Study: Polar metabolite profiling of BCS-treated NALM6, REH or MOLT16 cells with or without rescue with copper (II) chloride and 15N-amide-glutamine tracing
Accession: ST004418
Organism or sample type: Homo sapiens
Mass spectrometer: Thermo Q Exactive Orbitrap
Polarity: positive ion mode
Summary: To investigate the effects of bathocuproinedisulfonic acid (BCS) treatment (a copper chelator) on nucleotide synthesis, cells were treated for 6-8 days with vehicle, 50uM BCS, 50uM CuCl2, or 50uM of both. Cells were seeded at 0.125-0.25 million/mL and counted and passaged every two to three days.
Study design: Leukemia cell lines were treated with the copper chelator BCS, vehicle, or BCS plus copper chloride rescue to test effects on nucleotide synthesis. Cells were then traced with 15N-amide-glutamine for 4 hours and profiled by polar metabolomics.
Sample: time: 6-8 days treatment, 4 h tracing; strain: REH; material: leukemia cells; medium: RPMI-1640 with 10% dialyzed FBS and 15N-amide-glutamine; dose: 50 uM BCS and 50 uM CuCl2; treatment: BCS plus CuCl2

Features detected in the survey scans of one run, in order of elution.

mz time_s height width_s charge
245.065 560 2.8e5 35 -
376.066 560 2.5e5 14 -
171.061 560 1.7e5 7 -
399.249 562 6.2e5 6 -
202.071 562 5.5e5 6 -
85.041 562 4.6e5 19 -
416.066 562 4.0e5 23 -
350.118 562 2.0e5 22 -
394.077 563 7.8e5 19 -
237.006 563 7.5e5 17 -
363.113 563 4.5e5 13 -
148.122 563 3.6e5 10 -
277.102 563 3.0e5 26 -
290.086 563 2.5e5 17 -
267.060 563 2.2e5 9 -
323.079 563 2.2e5 19 -
373.036 563 1.9e5 12 -
350.107 563 1.7e5 7 -
408.112 563 1.6e5 20 -
267.118 563 1.6e5 13 -
367.003 563 1.6e5 9 -
233.046 563 1.4e5 7 -
447.104 565 9.5e5 12 1
136.060 565 9.4e5 10 -
74.024 565 8.4e5 14 -
157.061 565 5.8e5 17 -
128.034 565 4.8e5 20 -
492.114 565 4.4e5 13 -
311.050 565 4.3e5 13 -
318.080 565 4.1e5 20 -
264.084 565 3.6e5 12 -
742.091 565 3.4e5 13 -
159.029 565 3.4e5 22 -
398.015 565 3.1e5 20 -
164.085 565 3.0e5 29 -
381.112 565 2.9e5 20 -
375.051 565 2.8e5 16 -
248.123 565 2.6e5 26 -
666.130 565 2.4e5 10 -
414.059 565 2.3e5 13 -
155.082 565 2.2e5 20 -
181.061 565 2.1e5 13 -
70.029 565 2.0e5 10 -
351.102 565 1.9e5 10 -
262.091 565 1.9e5 14 -
163.050 565 1.8e5 7 -
405.112 565 1.7e5 13 -
205.082 565 1.7e5 17 -
337.030 565 1.7e5 10 -
342.102 565 1.7e5 12 -
393.113 565 1.6e5 12 -
272.087 565 1.6e5 12 -
187.072 565 1.3e5 9 -
363.102 565 1.3e5 13 -
204.044 566 9.3e5 16 -
339.102 566 8.9e5 12 -
291.081 566 8.6e5 13 -
375.039 566 8.3e5 23 1
88.039 566 8.0e5 9 -
743.087 566 7.6e5 13 -
255.016 566 7.3e5 17 -
551.075 566 6.3e5 19 -
429.058 566 5.3e5 12 -
368.081 566 5.0e5 14 -
217.082 566 4.5e5 14 -
164.056 566 4.3e5 13 -
209.056 566 3.9e5 10 -
306.081 566 3.8e5 25 -
320.060 566 3.5e5 16 -
435.019 566 3.4e5 14 -
270.053 566 3.2e5 26 -
430.063 566 3.2e5 12 -
312.091 566 3.2e5 16 -
113.023 566 3.2e5 23 -
292.102 566 2.9e5 39 -
289.102 566 2.8e5 19 -
385.069 566 2.8e5 9 -
258.053 566 2.7e5 12 -
142.050 566 2.7e5 19 -
344.057 566 2.6e5 10 -
207.061 566 2.5e5 12 -
289.054 566 2.2e5 17 -
692.135 566 2.2e5 13 -
195.070 566 2.0e5 14 -
154.050 566 1.9e5 20 -
273.071 566 1.7e5 17 -
97.029 566 1.7e5 35 -
144.029 566 1.6e5 10 -
375.090 566 1.4e5 26 -
190.071 567 9.0e5 12 -
188.056 567 8.9e5 13 -
173.056 567 7.2e5 28 -
264.071 567 7.0e5 10 -
393.102 567 6.8e5 15 -
303.081 567 6.6e5 10 -
433.108 567 6.3e5 10 -
693.132 567 6.0e5 14 -
146.045 567 6.0e5 22 -
351.042 567 5.8e5 10 -
296.096 567 5.2e5 9 -
230.027 567 5.2e5 16 -
304.065 567 5.1e5 10 -
345.041 567 4.7e5 9 -
214.032 567 4.7e5 13 -
324.091 567 4.4e5 17 -
567.051 567 4.2e5 14 -
155.045 567 4.2e5 10 -
364.097 567 3.8e5 7 -
308.097 567 3.8e5 25 -
323.107 567 3.8e5 33 -
176.056 567 3.3e5 17 -
134.045 567 3.3e5 7 -
213.087 567 3.2e5 12 -
461.016 567 3.2e5 14 -
234.061 567 3.0e5 14 -
222.097 567 2.9e5 19 -
189.051 567 2.8e5 13 -
320.107 567 2.8e5 10 -
238.092 567 2.7e5 20 -
127.039 567 2.7e5 44 -
446.107 567 2.5e5 12 -
738.132 567 2.5e5 7 -
552.102 567 2.4e5 12 -
323.060 567 2.4e5 20 -
376.086 567 2.4e5 12 -
246.060 567 2.3e5 25 -
259.092 567 2.3e5 20 -
258.060 567 2.3e5 22 -
377.118 567 2.1e5 10 -
287.086 567 2.0e5 19 -
322.095 567 1.9e5 15 -
101.017 567 1.9e5 14 -
365.116 567 1.9e5 29 -
235.092 567 1.9e5 17 -
255.058 567 1.8e5 7 -
216.087 567 1.8e5 19 -
145.050 567 1.7e5 33 -
153.066 567 1.7e5 9 -
118.050 567 1.6e5 25 -
349.086 567 1.6e5 13 -
124.040 567 1.5e5 12 -
335.107 567 1.3e5 16 -
221.077 569 9.3e5 12 -
206.066 569 8.8e5 12 -
290.097 569 8.2e5 9 -
87.044 569 8.1e5 15 -
316.063 569 8.0e5 9 -
340.086 569 5.5e5 10 -
301.052 569 5.3e5 12 -
364.123 569 4.8e5 12 -
249.071 569 4.0e5 9 -
433.092 569 3.5e5 19 -
352.086 569 3.5e5 9 -
213.048 569 3.5e5 10 -
466.099 569 2.9e5 6 -
233.026 569 2.6e5 9 -
195.077 569 2.2e5 20 -
252.071 569 2.0e5 12 -
190.082 569 2.0e5 29 -
114.055 569 1.9e5 12 -
261.060 569 1.9e5 10 -
408.093 569 1.8e5 7 -
354.102 569 1.7e5 12 -
183.077 569 1.7e5 13 -
305.049 569 1.6e5 10 -
242.065 569 1.6e5 17 -
384.089 569 1.6e5 12 -
241.081 569 1.6e5 9 -
412.088 569 1.2e5 13 -
160.061 570 6.2e5 16 -
172.061 570 5.9e5 16 -
302.097 570 4.1e5 25 -
130.090 570 2.6e5 22 -
298.038 570 1.9e5 32 -
157.080 570 1.9e5 28 -
101.060 570 1.8e5 15 -
136.040 570 1.7e5 19 -
360.091 570 1.6e5 7 -
272.076 570 1.5e5 13 -
263.002 570 1.4e5 33 -
507.114 572 7.0e5 6 -
148.084 572 4.0e5 12 -
232.092 572 3.7e5 16 -
285.069 572 2.7e5 12 -
332.077 572 2.6e5 9 -
148.041 572 2.4e5 12 -
130.066 572 2.0e5 10 -
430.091 572 2.0e5 17 -
100.076 572 1.5e5 17 -
252.107 573 8.0e5 13 -
76.039 573 5.1e5 17 -
369.052 573 3.2e5 13 -
364.103 573 3.1e5 20 -
281.061 573 3.0e5 42 -
371.040 573 2.6e5 12 -
315.081 573 2.4e5 13 -
75.031 573 2.2e5 12 -
80.050 573 1.5e5 22 -
338.118 575 7.7e5 12 -
85.028 575 5.8e5 22 -
